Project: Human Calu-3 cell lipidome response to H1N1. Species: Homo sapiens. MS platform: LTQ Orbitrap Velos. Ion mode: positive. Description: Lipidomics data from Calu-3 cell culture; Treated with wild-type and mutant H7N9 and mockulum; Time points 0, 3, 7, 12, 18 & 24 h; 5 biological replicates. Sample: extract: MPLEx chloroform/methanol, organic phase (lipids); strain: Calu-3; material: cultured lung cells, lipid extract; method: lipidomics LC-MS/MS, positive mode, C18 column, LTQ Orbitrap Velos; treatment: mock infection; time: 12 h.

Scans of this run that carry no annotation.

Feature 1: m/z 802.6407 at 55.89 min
M/Z | Rel. Int. (%)
183.9492 | 100
184.9641 | 24
186.1173 | 5
199.0079 | 4
506.7353 | 5
537.4310 | 5
546.5261 | 3
550.3936 | 4
606.2985 | 12
682.5133 | 18
702.8256 | 5
704.5680 | 5
743.4578 | 12
784.7638 | 7

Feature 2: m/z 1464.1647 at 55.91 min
M/Z | Rel. Int. (%)
718.6650 | 80
719.6498 | 88
720.6637 | 41
732.6658 | 12
733.7043 | 14
744.6512 | 96
745.6339 | 100
746.6694 | 24
758.6672 | 13
759.6987 | 14
902.6923 | 7
927.6986 | 7
928.7275 | 9
1404.3138 | 5

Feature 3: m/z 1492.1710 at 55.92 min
M/Z | Rel. Int. (%)
718.6626 | 85
732.6599 | 20
744.6746 | 30
745.6987 | 39
746.6480 | 51
747.6271 | 29
748.6278 | 19
759.6285 | 8
760.6866 | 17
771.6146 | 10
772.7114 | 6
774.6521 | 100
788.6486 | 18
957.7069 | 7

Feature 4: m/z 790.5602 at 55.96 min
M/Z | Rel. Int. (%)
184.1101 | 32
185.0674 | 4
610.9412 | 24
649.6143 | 57
731.6489 | 100
747.5736 | 28
748.2953 | 9
772.7950 | 14

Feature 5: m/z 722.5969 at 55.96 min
M/Z | Rel. Int. (%)
125.0000 | 2
184.0733 | 100
185.0769 | 25
186.0776 | 11

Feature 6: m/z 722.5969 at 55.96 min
M/Z | Rel. Int. (%)
184.0047 | 100
185.1213 | 42
185.9824 | 19
598.7075 | 5
599.5836 | 3

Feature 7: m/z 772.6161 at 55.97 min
M/Z | Rel. Int. (%)
184.1211 | 100
185.1115 | 53
306.7292 | 15
632.7106 | 30
730.8865 | 19
745.0292 | 4

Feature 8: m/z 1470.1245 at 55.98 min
M/Z | Rel. Int. (%)
184.0731 | 100
185.0766 | 17
253.1891 | 6
293.2038 | 7
673.5729 | 7
718.2851 | 7
732.9933 | 6
1101.1787 | 7
1184.1415 | 7
1263.1794 | 9
1297.5730 | 16
1308.1158 | 7
1373.3403 | 6
1449.1182 | 8

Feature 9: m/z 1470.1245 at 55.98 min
M/Z | Rel. Int. (%)
720.6334 | 80
721.7041 | 90
722.6178 | 40
723.6564 | 62
734.7380 | 43
735.8223 | 14
746.7227 | 40
747.6772 | 32
748.6293 | 100
749.7013 | 42
750.6163 | 20
751.7681 | 20
763.6260 | 16
932.7000 | 14

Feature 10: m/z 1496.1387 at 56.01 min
M/Z | Rel. Int. (%)
603.6637 | 13
719.7080 | 14
720.6554 | 100
721.7073 | 94
722.7346 | 18
734.7524 | 18
744.5284 | 38
752.3694 | 17
774.6807 | 51
775.6880 | 85
776.7256 | 28
789.6808 | 20
1136.0541 | 16
1136.8815 | 13

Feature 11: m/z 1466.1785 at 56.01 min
M/Z | Rel. Int. (%)
719.9454 | 13
720.6787 | 85
721.6543 | 100
722.6553 | 16
734.6748 | 10
735.6777 | 10
744.6848 | 51
745.6556 | 72
746.6688 | 28
758.6383 | 11
759.7032 | 14
927.7396 | 7
928.7064 | 9
1406.1595 | 8

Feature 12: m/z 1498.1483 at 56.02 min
M/Z | Rel. Int. (%)
720.6823 | 41
721.6339 | 97
722.6923 | 100
723.7628 | 41
774.6840 | 21
775.6896 | 61
776.7576 | 49
777.7852 | 28
790.8549 | 21
1124.6168 | 37
1125.4569 | 28
1126.2714 | 14
1137.1543 | 31
1138.3657 | 27

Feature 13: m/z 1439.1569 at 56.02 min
M/Z | Rel. Int. (%)
718.6437 | 60
719.6614 | 46
720.6452 | 100
721.6536 | 54
732.6378 | 14
733.6433 | 7
734.6716 | 12
735.6818 | 7
901.7206 | 10
902.7134 | 6
903.7787 | 6
904.7598 | 3
1379.2612 | 3
1380.2509 | 6

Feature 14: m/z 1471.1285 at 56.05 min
M/Z | Rel. Int. (%)
364.3830 | 17
599.7416 | 15
604.6252 | 27
703.6234 | 18
720.0018 | 37
720.7231 | 100
723.7126 | 28
746.7078 | 53
750.7640 | 14
765.6642 | 22
843.6011 | 19
935.7766 | 16
964.8624 | 20
1112.3479 | 89

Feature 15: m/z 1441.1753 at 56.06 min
M/Z | Rel. Int. (%)
718.6716 | 2
719.7932 | 7
720.6671 | 100
721.6432 | 46
722.6385 | 6
734.6871 | 19
735.6505 | 8
903.7007 | 9
904.7289 | 4
1381.2860 | 3
1382.3162 | 2

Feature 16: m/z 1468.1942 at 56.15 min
M/Z | Rel. Int. (%)
720.6057 | 72
721.6332 | 92
722.6414 | 45
723.6076 | 9
734.7748 | 11
735.7465 | 15
745.6678 | 9
746.6703 | 73
747.6522 | 100
748.6278 | 36
760.6508 | 15
761.6835 | 16
904.7695 | 9
1408.2030 | 9

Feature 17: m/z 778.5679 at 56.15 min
M/Z | Rel. Int. (%)
295.2862 | 3
385.3455 | 16
386.2867 | 34
387.3677 | 18
389.3855 | 40
390.3754 | 89
391.6953 | 3
392.3301 | 48
393.4170 | 100
394.4249 | 47
637.8356 | 4
643.9474 | 3
760.6990 | 65
778.5785 | 5

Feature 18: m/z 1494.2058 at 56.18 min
M/Z | Rel. Int. (%)
720.6762 | 32
721.6747 | 6
745.8596 | 11
746.7003 | 78
747.6530 | 100
748.6542 | 41
749.6731 | 8
760.6626 | 11
761.6996 | 19
762.6982 | 6
774.6669 | 21
929.7321 | 6
930.7183 | 8
1434.2229 | 6

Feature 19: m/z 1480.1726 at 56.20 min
M/Z | Rel. Int. (%)
719.6229 | 8
720.6432 | 100
721.6106 | 18
732.5064 | 7
733.6278 | 7
734.6407 | 18
746.6671 | 14
747.6373 | 9
758.6902 | 10
759.6465 | 18
760.6202 | 73
761.6823 | 11
774.6562 | 14
943.7208 | 14

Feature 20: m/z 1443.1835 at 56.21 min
M/Z | Rel. Int. (%)
720.7916 | 59
721.6864 | 100
722.6196 | 78
723.7181 | 30
734.8578 | 8
735.6665 | 21
736.6976 | 20
737.6712 | 11
845.8461 | 5
905.5131 | 11
906.6919 | 5
1383.3883 | 10
1384.3431 | 5
1388.4790 | 4

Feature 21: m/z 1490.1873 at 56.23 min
M/Z | Rel. Int. (%)
720.6536 | 31
744.6271 | 80
745.6664 | 38
746.6475 | 100
758.7590 | 16
759.7766 | 4
760.6425 | 11
770.6294 | 27
771.7244 | 4
784.8374 | 3
927.7804 | 7
929.8518 | 4
953.7208 | 4
1431.2153 | 5

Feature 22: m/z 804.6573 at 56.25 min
M/Z | Rel. Int. (%)
115.9055 | 2
115.9142 | 2
119.0560 | 2
124.9998 | 3
184.0732 | 100
185.0765 | 13
186.0777 | 12
370.1424 | 3
394.3172 | 2
432.3550 | 2
490.3486 | 2
649.9195 | 2
661.6318 | 2
721.1958 | 2

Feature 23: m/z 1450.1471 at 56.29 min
M/Z | Rel. Int. (%)
703.6108 | 16
704.7089 | 36
718.5361 | 51
720.6462 | 56
730.8411 | 18
732.7684 | 32
744.6003 | 58
746.6693 | 100
747.6199 | 21
761.8638 | 21
927.8701 | 16
928.6786 | 20
929.8752 | 24
930.7555 | 38

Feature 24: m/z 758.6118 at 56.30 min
M/Z | Rel. Int. (%)
184.0293 | 100
294.2773 | 17
295.2918 | 2
617.6002 | 82
635.5487 | 2
699.6124 | 14

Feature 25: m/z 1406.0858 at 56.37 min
M/Z | Rel. Int. (%)
364.2292 | 21
365.2091 | 12
561.5226 | 15
562.7594 | 17
563.6200 | 4
701.4364 | 6
702.5035 | 29
703.6306 | 100
704.6307 | 34
925.2968 | 8
926.3711 | 10
927.0125 | 11
952.0226 | 5
952.9392 | 5

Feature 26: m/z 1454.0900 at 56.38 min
M/Z | Rel. Int. (%)
706.7158 | 9
707.8732 | 41
708.7164 | 8
720.6501 | 49
721.7278 | 33
732.6589 | 9
733.8726 | 15
734.5524 | 100
746.6693 | 11
748.6453 | 5
918.7805 | 20
1357.0665 | 7
1396.0903 | 30

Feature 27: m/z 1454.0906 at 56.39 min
M/Z | Rel. Int. (%)
706.5988 | 27
719.9028 | 25
720.6274 | 100
721.6342 | 45
722.7022 | 31
732.7034 | 68
733.7268 | 56
734.7820 | 35
746.7614 | 31
747.6869 | 35
748.6307 | 23
752.6624 | 22
761.7275 | 24
1395.2905 | 21

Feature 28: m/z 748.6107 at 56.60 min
M/Z | Rel. Int. (%)
184.0341 | 100
185.0029 | 30
186.0252 | 13

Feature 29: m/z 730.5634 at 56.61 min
M/Z | Rel. Int. (%)
95.0857 | 3
109.1012 | 2
184.0730 | 76
292.3006 | 4
293.3038 | 4
294.3050 | 2
339.2892 | 66
340.2925 | 100
341.2957 | 59
390.2768 | 11
391.2802 | 17
392.2821 | 9

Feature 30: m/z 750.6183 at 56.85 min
M/Z | Rel. Int. (%)
95.0856 | 3
120.9661 | 10
124.9997 | 3
164.0082 | 14
184.0730 | 100
185.0767 | 39
186.0774 | 40
187.0810 | 9
305.2833 | 2
441.2373 | 4
587.5391 | 3
609.5206 | 5
707.4976 | 8

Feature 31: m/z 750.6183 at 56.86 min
M/Z | Rel. Int. (%)
183.9770 | 33
185.0211 | 18
185.9839 | 16
364.3645 | 5
390.3088 | 6
412.3079 | 12
441.2710 | 4
459.3496 | 4
587.7091 | 3
609.5640 | 7
627.6558 | 5
653.5426 | 2
707.4988 | 100
708.6082 | 12

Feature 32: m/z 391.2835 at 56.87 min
M/Z | Rel. Int. (%)
294.2956 | 100

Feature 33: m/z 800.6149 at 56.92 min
M/Z | Rel. Int. (%)
184.0986 | 100
425.3715 | 3
440.3161 | 4
490.4081 | 4
496.3771 | 8
524.2963 | 3
643.5549 | 3
659.7595 | 11
677.8259 | 5
757.6635 | 23
758.6246 | 6
777.3243 | 5

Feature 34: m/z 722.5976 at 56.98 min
M/Z | Rel. Int. (%)
125.0000 | 5
184.0733 | 100
185.0770 | 25
186.0777 | 10

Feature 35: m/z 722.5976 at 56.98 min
M/Z | Rel. Int. (%)
184.0334 | 100
185.0662 | 30
186.0564 | 12

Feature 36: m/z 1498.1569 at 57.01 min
M/Z | Rel. Int. (%)
687.2745 | 12
722.7001 | 26
746.8796 | 6
747.8276 | 41
748.7524 | 44
749.7030 | 100
750.7853 | 68
751.7365 | 29
765.6718 | 9
769.9092 | 9
777.0406 | 9
836.1254 | 14
932.9116 | 12
1438.4392 | 16

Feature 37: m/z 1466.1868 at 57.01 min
M/Z | Rel. Int. (%)
718.7533 | 2
719.9670 | 7
720.6777 | 86
721.5546 | 4
734.7773 | 15
746.6716 | 100
747.7614 | 8
760.6788 | 14
831.7968 | 2
903.7068 | 7
929.7002 | 7
1407.3385 | 6

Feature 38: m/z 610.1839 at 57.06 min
M/Z | Rel. Int. (%)
149.0448 | 23
167.0554 | 6
221.0843 | 35
225.0427 | 4
239.0949 | 17
266.9991 | 4
281.0510 | 18
285.0097 | 45
299.0616 | 25
344.9764 | 8
355.0701 | 100
400.9845 | 15
415.0369 | 9
418.9952 | 9

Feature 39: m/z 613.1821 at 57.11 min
M/Z | Rel. Int. (%)
149.0448 | 45
221.0841 | 36
222.0845 | 26
223.0805 | 29
285.0091 | 40
286.0096 | 31
287.0068 | 41
288.0068 | 22
299.0620 | 21
301.0581 | 21
355.0697 | 42
356.0702 | 85
357.0678 | 92
358.0677 | 100

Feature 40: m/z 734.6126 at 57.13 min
M/Z | Rel. Int. (%)
294.2974 | 100
296.2872 | 6
448.3180 | 5

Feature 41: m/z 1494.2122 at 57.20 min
M/Z | Rel. Int. (%)
720.6057 | 6
721.6471 | 7
746.6766 | 80
747.6493 | 100
748.6439 | 25
760.6661 | 16
761.6763 | 15
762.7490 | 3
772.6879 | 6
773.6321 | 9
929.7349 | 6
930.7295 | 7
1434.1171 | 4
1435.2388 | 3

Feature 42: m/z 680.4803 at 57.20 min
M/Z | Rel. Int. (%)
297.2118 | 16
365.2769 | 13
381.2771 | 13
398.4862 | 8
476.5306 | 13
537.6254 | 25
539.6952 | 9
602.4539 | 7
603.3872 | 20
622.7112 | 6
624.4421 | 25
626.7468 | 9
648.6982 | 6
663.5417 | 100

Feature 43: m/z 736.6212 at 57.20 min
M/Z | Rel. Int. (%)
146.9818 | 8
184.0731 | 100
185.0768 | 24
186.0775 | 11
294.3154 | 7
295.3189 | 7
296.3218 | 2

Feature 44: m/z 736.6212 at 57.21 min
M/Z | Rel. Int. (%)
220.0048 | 5
294.3245 | 27
452.2950 | 4
564.6920 | 9
589.5791 | 16
590.6631 | 81
591.3663 | 8
612.6564 | 100
613.7152 | 11
630.4418 | 9
718.7451 | 13
733.3741 | 3

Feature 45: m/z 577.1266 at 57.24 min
M/Z | Rel. Int. (%)
138.1036 | 32
221.1001 | 58
264.0697 | 46
265.2396 | 76
281.0139 | 33
312.2771 | 37
313.2644 | 52
355.1288 | 100
415.3141 | 95
478.5107 | 43
488.9626 | 72
502.6005 | 33
512.8225 | 28
558.6552 | 30

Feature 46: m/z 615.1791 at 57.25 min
M/Z | Rel. Int. (%)
149.0447 | 21
151.0412 | 14
223.0807 | 25
224.0815 | 14
241.0917 | 15
287.0070 | 26
288.0072 | 20
301.0591 | 19
302.0596 | 14
356.0706 | 27
357.0674 | 66
358.0677 | 100
359.0650 | 50
360.0659 | 48

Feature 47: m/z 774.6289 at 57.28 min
M/Z | Rel. Int. (%)
184.0354 | 100
185.0357 | 23
186.1332 | 8
633.6300 | 3
731.5529 | 14

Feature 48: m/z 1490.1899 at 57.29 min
M/Z | Rel. Int. (%)
718.5801 | 13
720.6780 | 19
744.6029 | 72
745.5094 | 4
746.6381 | 100
758.6042 | 12
760.6553 | 11
770.5438 | 15
772.6504 | 16
784.6251 | 3
786.7851 | 3
927.6887 | 8
929.7897 | 4
1431.2021 | 6

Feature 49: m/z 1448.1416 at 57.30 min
M/Z | Rel. Int. (%)
392.3628 | 28
579.6511 | 90
580.2708 | 11
605.7641 | 33
720.6683 | 100
728.5329 | 89
746.7340 | 100
756.8884 | 11
784.3842 | 13
821.7738 | 13
969.1779 | 13
1011.6969 | 13
1384.0614 | 17
1388.7899 | 9

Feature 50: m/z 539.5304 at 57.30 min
M/Z | Rel. Int. (%)
99.1034 | 10
127.0935 | 23
141.1693 | 16
168.0359 | 12
169.1892 | 21
170.1106 | 6
239.2541 | 17
240.1589 | 7
264.3051 | 44
282.3137 | 100
283.2895 | 47
297.2061 | 10
377.4664 | 8
521.9800 | 7

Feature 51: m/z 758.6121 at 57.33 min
M/Z | Rel. Int. (%)
184.0215 | 100
294.2991 | 32
461.0766 | 5
463.2631 | 14
494.5173 | 2
504.3151 | 10
523.4276 | 7
540.4032 | 2
564.7615 | 5
608.5063 | 3
621.7704 | 9
635.7085 | 54
699.5610 | 7

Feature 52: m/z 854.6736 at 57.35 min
M/Z | Rel. Int. (%)
184.0534 | 32
404.2006 | 68
490.5945 | 39
513.3477 | 27
522.4315 | 27
570.5180 | 36
571.4372 | 28
574.5302 | 40
586.3617 | 47
669.5282 | 25
700.5336 | 32
795.5636 | 91
836.8853 | 100
845.1180 | 62

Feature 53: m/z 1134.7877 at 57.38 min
M/Z | Rel. Int. (%)
410.2922 | 11
490.3209 | 4
530.0825 | 6
630.8916 | 16
648.4957 | 3
688.4702 | 9
792.6750 | 7
835.5652 | 14
982.7456 | 16
1116.7961 | 100

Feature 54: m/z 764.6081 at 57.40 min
M/Z | Rel. Int. (%)
184.0733 | 100
185.0769 | 24
186.0777 | 10
764.6068 | 4

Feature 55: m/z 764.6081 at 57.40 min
M/Z | Rel. Int. (%)
184.0227 | 100
186.0676 | 10
236.2312 | 38
262.2139 | 6
378.3946 | 5
468.3190 | 13
496.4644 | 9
561.5155 | 12
572.6124 | 8
584.6544 | 97
602.7532 | 21
640.5918 | 7
666.5435 | 42
721.6420 | 6

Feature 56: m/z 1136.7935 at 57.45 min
M/Z | Rel. Int. (%)
391.2261 | 10
464.3330 | 8
493.9637 | 19
563.6185 | 14
648.5532 | 7
718.8436 | 26
720.7961 | 21
746.8109 | 34
855.7395 | 46
903.1597 | 31
990.5883 | 50
1064.7104 | 8
1078.4265 | 19
1118.9154 | 100

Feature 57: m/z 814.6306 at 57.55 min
M/Z | Rel. Int. (%)
184.0090 | 100
365.1982 | 9
528.1785 | 4
550.4254 | 2
757.7347 | 4
771.5771 | 4
796.8751 | 10

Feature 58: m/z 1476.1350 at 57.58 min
M/Z | Rel. Int. (%)
365.2922 | 12
392.2751 | 11
589.6218 | 24
605.6125 | 100
606.6324 | 91
607.5894 | 82
728.5931 | 50
729.6221 | 53
730.6059 | 32
732.6726 | 11
746.6700 | 61
747.6656 | 88
748.5143 | 30
758.6067 | 15

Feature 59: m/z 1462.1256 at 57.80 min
M/Z | Rel. Int. (%)
92.0667 | 6
184.0730 | 100
208.2602 | 6
230.1143 | 5
357.9362 | 5
605.5523 | 11
676.1357 | 5
1183.2754 | 5
1238.1332 | 7
1262.3177 | 7
1268.3828 | 11
1288.1497 | 7
1297.0554 | 18
1308.9744 | 6

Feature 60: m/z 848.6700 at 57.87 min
M/Z | Rel. Int. (%)
183.9636 | 100
297.3620 | 3
663.5472 | 6
665.6713 | 10
789.6282 | 15
830.8274 | 6

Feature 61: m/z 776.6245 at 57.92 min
M/Z | Rel. Int. (%)
120.9663 | 5
164.0083 | 6
184.0732 | 100
185.0768 | 28
186.0776 | 26
187.0807 | 5
385.2743 | 2
635.5399 | 2
733.5151 | 3

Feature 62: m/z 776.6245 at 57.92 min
M/Z | Rel. Int. (%)
184.0067 | 49
185.0531 | 14
186.0801 | 15
188.1001 | 4
385.3271 | 20
390.3867 | 7
392.3600 | 41
511.5334 | 3
591.6277 | 46
592.3029 | 4
635.6696 | 25
653.4919 | 8
733.5350 | 100
758.6047 | 7

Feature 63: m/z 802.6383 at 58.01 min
M/Z | Rel. Int. (%)
184.0637 | 52
186.1202 | 17
198.1208 | 55
415.4984 | 14
463.4321 | 31
479.4164 | 21
549.6040 | 12
661.8492 | 41
679.5347 | 14
703.3816 | 22
759.6128 | 100
760.3433 | 48
777.4324 | 16
784.7570 | 9

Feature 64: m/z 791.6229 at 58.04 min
M/Z | Rel. Int. (%)
124.9998 | 2
184.0732 | 100
185.0768 | 33
186.0776 | 24
187.0809 | 3

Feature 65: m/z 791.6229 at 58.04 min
M/Z | Rel. Int. (%)
184.0459 | 100
185.0281 | 41
186.0414 | 29
187.0127 | 4
407.4621 | 2
506.5007 | 2
525.6772 | 2
606.6986 | 5
611.6563 | 4
629.6880 | 2
650.7714 | 3
693.6486 | 4
732.5778 | 3

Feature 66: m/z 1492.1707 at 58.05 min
M/Z | Rel. Int. (%)
605.5510 | 12
719.6863 | 3
720.6437 | 15
734.7638 | 4
744.6385 | 4
745.7145 | 7
746.6494 | 100
747.6330 | 8
760.6442 | 15
772.6764 | 21
773.6692 | 5
786.7560 | 4
929.7534 | 8
1433.2588 | 4

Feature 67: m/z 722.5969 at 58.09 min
M/Z | Rel. Int. (%)
184.0731 | 100
185.0768 | 27
186.0774 | 11
722.5972 | 3

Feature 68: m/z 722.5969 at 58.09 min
M/Z | Rel. Int. (%)
345.3349 | 16
383.1253 | 24
402.3610 | 25
439.2661 | 21
453.3443 | 15
469.3162 | 14
575.4357 | 15
577.5752 | 100
581.4477 | 21
599.4822 | 96
624.7946 | 20
679.5718 | 48
705.5637 | 30
718.4384 | 20

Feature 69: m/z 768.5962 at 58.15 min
M/Z | Rel. Int. (%)
184.0285 | 4
461.2470 | 2
585.7339 | 6
589.0764 | 2
645.6277 | 5
670.6104 | 13
709.6306 | 100
711.6460 | 3
725.5427 | 13

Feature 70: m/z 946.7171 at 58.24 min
M/Z | Rel. Int. (%)
218.1086 | 32
308.1084 | 29
413.0974 | 20
492.3655 | 35
527.2119 | 29
639.5466 | 74
679.6019 | 100
886.8853 | 16
887.8899 | 70
911.2333 | 66
928.8221 | 32
929.5182 | 44

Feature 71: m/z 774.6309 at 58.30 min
M/Z | Rel. Int. (%)
184.0265 | 100
185.0136 | 24
185.9988 | 10
633.6086 | 9
731.6721 | 3

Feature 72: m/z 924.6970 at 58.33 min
M/Z | Rel. Int. (%)
315.1309 | 28
571.9432 | 66
615.6404 | 72
690.6652 | 35
778.6141 | 53
801.6917 | 42
851.8729 | 25
864.6993 | 100
883.6925 | 78
905.9609 | 93
917.4697 | 25
918.5728 | 32

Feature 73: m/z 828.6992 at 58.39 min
M/Z | Rel. Int. (%)
184.0918 | 40
198.0499 | 18
309.1266 | 33
487.2448 | 19
488.3776 | 16
532.5649 | 13
601.4792 | 20
666.7332 | 91
688.3477 | 18
768.4390 | 31
769.6335 | 38
785.7610 | 23
810.6367 | 44
828.6935 | 100

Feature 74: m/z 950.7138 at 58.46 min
M/Z | Rel. Int. (%)
490.3645 | 11
542.7086 | 9
564.5191 | 15
612.9352 | 11
719.5818 | 14
726.1208 | 10
768.6377 | 28
827.5925 | 100
864.0159 | 16
864.6858 | 12
890.7407 | 22
891.8141 | 13
931.8204 | 12
932.5636 | 29

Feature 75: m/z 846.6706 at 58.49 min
M/Z | Rel. Int. (%)
184.1705 | 27
242.0157 | 11
464.4688 | 10
530.5456 | 16
550.4768 | 10
663.6605 | 12
704.6667 | 13
748.3940 | 15
750.4961 | 13
787.0667 | 13
787.7228 | 100
790.5529 | 13
803.6882 | 19
829.8698 | 14

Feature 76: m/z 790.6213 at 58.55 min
M/Z | Rel. Int. (%)
183.9981 | 100
184.9912 | 23
186.0281 | 12
526.4510 | 2
605.6700 | 5
731.6467 | 4
747.6392 | 4

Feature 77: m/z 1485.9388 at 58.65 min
M/Z | Rel. Int. (%)
720.5981 | 63
721.7120 | 46
723.6893 | 91
732.5592 | 92
733.6233 | 45
740.7281 | 80
748.7823 | 63
768.4587 | 100
769.5894 | 78
794.7496 | 66
881.7697 | 60
1212.3970 | 52
1434.7520 | 71
1468.1195 | 89

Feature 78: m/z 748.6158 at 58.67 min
M/Z | Rel. Int. (%)
184.0312 | 100
185.0042 | 22
186.0174 | 11
607.5928 | 12

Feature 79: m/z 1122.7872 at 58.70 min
M/Z | Rel. Int. (%)
388.0140 | 42
390.1135 | 22
492.1227 | 26
521.4303 | 21
545.3142 | 39
548.4255 | 24
643.1265 | 27
666.5901 | 27
794.8037 | 22
798.8949 | 28
810.4802 | 37
880.3998 | 30
1095.5276 | 25
1104.9845 | 100

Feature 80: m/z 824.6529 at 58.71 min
M/Z | Rel. Int. (%)
183.9756 | 100
185.0422 | 18
186.0512 | 3
617.5309 | 3
639.7061 | 6
641.4978 | 15
643.7438 | 3
644.8145 | 3
683.6183 | 56
726.7803 | 5
742.8195 | 3
764.5302 | 3
765.5908 | 34
782.5437 | 3

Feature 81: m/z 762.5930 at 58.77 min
M/Z | Rel. Int. (%)
184.0044 | 100
184.9682 | 14
186.0279 | 4
577.5316 | 12
621.6613 | 12

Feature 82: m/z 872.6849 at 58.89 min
M/Z | Rel. Int. (%)
183.9539 | 41
464.4127 | 26
490.3417 | 15
687.7264 | 61
689.6533 | 10
731.6207 | 16
774.6014 | 7
785.7246 | 12
812.6924 | 11
813.6783 | 100
814.5131 | 10
829.6882 | 8
854.3439 | 7
855.2996 | 17

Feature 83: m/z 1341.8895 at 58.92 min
M/Z | Rel. Int. (%)
431.4948 | 11
633.8920 | 16
747.5966 | 13
769.7288 | 8
958.8180 | 17
977.0145 | 11
1007.7073 | 12
1051.6696 | 6
1121.0043 | 12
1179.9630 | 13
1185.9940 | 9
1220.8043 | 7
1324.0944 | 100
1341.8805 | 31

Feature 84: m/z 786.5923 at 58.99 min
M/Z | Rel. Int. (%)
184.0756 | 100
462.2190 | 2
503.2036 | 4
504.7924 | 4
522.3336 | 8
525.6287 | 4
603.6449 | 7
606.7852 | 6
647.3617 | 4
662.9233 | 5
727.6835 | 4
728.8834 | 2
743.4431 | 2

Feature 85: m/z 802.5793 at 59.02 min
M/Z | Rel. Int. (%)
184.0827 | 14
411.4617 | 3
414.3766 | 13
491.4214 | 2
503.3890 | 2
509.3866 | 4
661.7393 | 13
679.7208 | 5
705.5934 | 2
759.5920 | 100
784.7375 | 2

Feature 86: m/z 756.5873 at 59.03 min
M/Z | Rel. Int. (%)
184.1768 | 5
349.0206 | 7
490.1232 | 8
492.3907 | 7
496.5174 | 9
516.7056 | 7
563.4169 | 3
587.8234 | 7
611.6936 | 8
633.6267 | 76
697.6243 | 100
712.8049 | 15
714.7079 | 6
727.6650 | 8

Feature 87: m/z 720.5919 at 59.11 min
M/Z | Rel. Int. (%)
184.1083 | 100
185.0763 | 7
327.2933 | 3
558.4371 | 2
677.5751 | 9
692.2839 | 5
712.2002 | 8

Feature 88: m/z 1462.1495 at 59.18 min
M/Z | Rel. Int. (%)
339.3143 | 8
364.3508 | 9
367.3790 | 8
392.2887 | 20
393.3242 | 15
590.7220 | 20
591.5774 | 9
730.6357 | 51
731.6215 | 100
732.7150 | 55
953.9884 | 13
954.9343 | 13
981.8635 | 9
983.0023 | 22

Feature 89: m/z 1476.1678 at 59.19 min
M/Z | Rel. Int. (%)
364.2596 | 5
392.3949 | 11
589.6556 | 6
605.5648 | 100
606.6790 | 5
631.6664 | 4
730.5880 | 39
744.7355 | 10
746.5297 | 75
747.5247 | 5
772.7898 | 6
968.8300 | 6
996.8602 | 25
1062.3783 | 4

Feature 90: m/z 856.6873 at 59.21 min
M/Z | Rel. Int. (%)
183.9926 | 100
382.3689 | 7
551.6251 | 8
673.8331 | 9
726.3805 | 5
758.3931 | 6
796.4949 | 12
797.4734 | 23
813.5757 | 11
826.6970 | 16
837.9430 | 8
838.8076 | 17
839.6543 | 15
852.2911 | 7

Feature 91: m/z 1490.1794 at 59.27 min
M/Z | Rel. Int. (%)
392.3929 | 10
619.6912 | 54
718.7151 | 26
720.6559 | 11
730.5917 | 19
732.6501 | 14
744.7040 | 53
746.7321 | 100
758.7377 | 22
760.0750 | 19
760.8022 | 61
772.7468 | 43
773.6514 | 7
1431.2540 | 7
